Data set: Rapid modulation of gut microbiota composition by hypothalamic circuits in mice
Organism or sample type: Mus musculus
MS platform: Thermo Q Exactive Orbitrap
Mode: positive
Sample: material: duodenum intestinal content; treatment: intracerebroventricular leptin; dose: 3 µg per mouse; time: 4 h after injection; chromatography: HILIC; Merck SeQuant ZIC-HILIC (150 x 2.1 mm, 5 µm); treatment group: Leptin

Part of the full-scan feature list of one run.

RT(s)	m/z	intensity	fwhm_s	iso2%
600	388.218	1.1e6	13	-
600	182.985	8.0e5	58	-
600	446.260	4.2e5	13	-
600	520.509	3.8e5	101	-
600	120.056	2.6e5	185	-
600	306.279	1.3e5	159	-
604	253.118	1.0e6	16	-
604	144.982	9.5e5	61	-
604	282.119	5.7e5	22	-
604	231.145	5.5e5	16	-
604	156.042	4.0e5	13	-
604	192.101	1.8e5	38	-
604	92.002	1.8e5	16	-
604	329.181	1.7e5	16	-
604	197.001	1.6e5	51	-
604	73.088	1.3e5	16	-
607	117.102	1.5e6	22	-
607	391.218	4.6e5	25	-
607	251.106	3.0e5	13	-
607	79.042	2.3e5	131	-
607	502.286	1.8e5	22	-
607	503.282	1.1e5	48	-
607	433.228	9.9e4	41	-
607	93.045	7.9e4	77	-
610	116.066	1.6e6	13	-
610	152.070	1.4e6	13	-
610	148.097	1.2e6	22	-
610	96.064	5.2e5	416	-
610	409.244	4.9e5	45	-
610	177.134	4.1e5	13	-
610	432.245	4.1e5	19	-
610	405.234	3.3e5	25	-
610	302.170	3.0e5	22	-
610	280.129	2.9e5	22	-
610	473.272	2.6e5	13	-
610	437.202	1.9e5	19	-
613	117.068	1.7e6	9	-
613	143.081	7.7e5	10	-
613	60.056	7.1e5	13	-
613	161.092	6.8e5	13	-
613	108.068	6.8e5	169	-
613	347.192	5.5e5	28	-
613	417.234	5.0e5	22	-
613	356.352	4.1e5	76	-
613	402.234	3.2e5	19	-
613	160.097	2.5e5	13	-
613	454.266	2.3e5	51	-
613	383.228	2.3e5	32	-
613	354.165	2.3e5	10	-
613	126.055	1.8e5	61	-
613	556.312	1.3e5	29	-
616	76.076	1.8e6	13	-
616	165.077	1.3e6	304	-
616	246.145	1.0e6	16	-
616	407.159	8.7e5	13	-
616	132.066	2.5e5	16	-
616	354.336	1.8e5	60	-
616	222.134	1.5e5	16	-
616	195.123	1.5e5	73	-
616	257.160	9.7e4	13	-
619	334.139	1.7e6	13	-
619	104.074	1.5e6	10	-
619	74.096	1.3e6	77	-
619	79.990	8.7e5	13	-
619	247.129	7.7e5	13	-
619	318.166	5.3e5	29	-
619	116.107	4.9e5	22	-
619	127.086	2.7e5	16	-
619	142.123	2.4e5	57	-
619	190.107	1.9e5	19	-
619	226.118	1.5e5	32	-
619	480.281	1.3e5	13	-
623	446.224	1.3e6	13	-
623	515.282	1.2e6	22	-
623	262.128	8.4e5	16	-
623	373.208	6.4e5	22	-
623	126.055	6.4e5	9	-
623	309.137	6.3e5	9	-
623	377.203	5.3e5	13	-
623	274.022	4.4e5	19	-
623	196.097	3.5e5	22	-
623	400.219	3.3e5	13	-
623	389.202	2.7e5	22	-
623	106.052	1.2e5	35	-
623	83.065	1.2e5	19	-
623	85.027	1.0e5	16	-
626	162.057	1.9e6	22	-
626	162.101	1.2e6	19	-
626	122.027	9.1e5	16	-
626	162.126	7.3e5	19	-
626	60.081	3.9e5	16	-
626	320.181	3.8e5	22	-
626	66.034	3.3e5	195	-
626	162.093	3.3e5	22	-
626	162.134	2.5e5	19	-
626	105.070	1.8e5	35	-
626	131.162	1.0e5	48	-
629	64.016	1.5e6	22	-
629	103.039	1.3e6	19	-
629	83.058	6.5e5	44	-
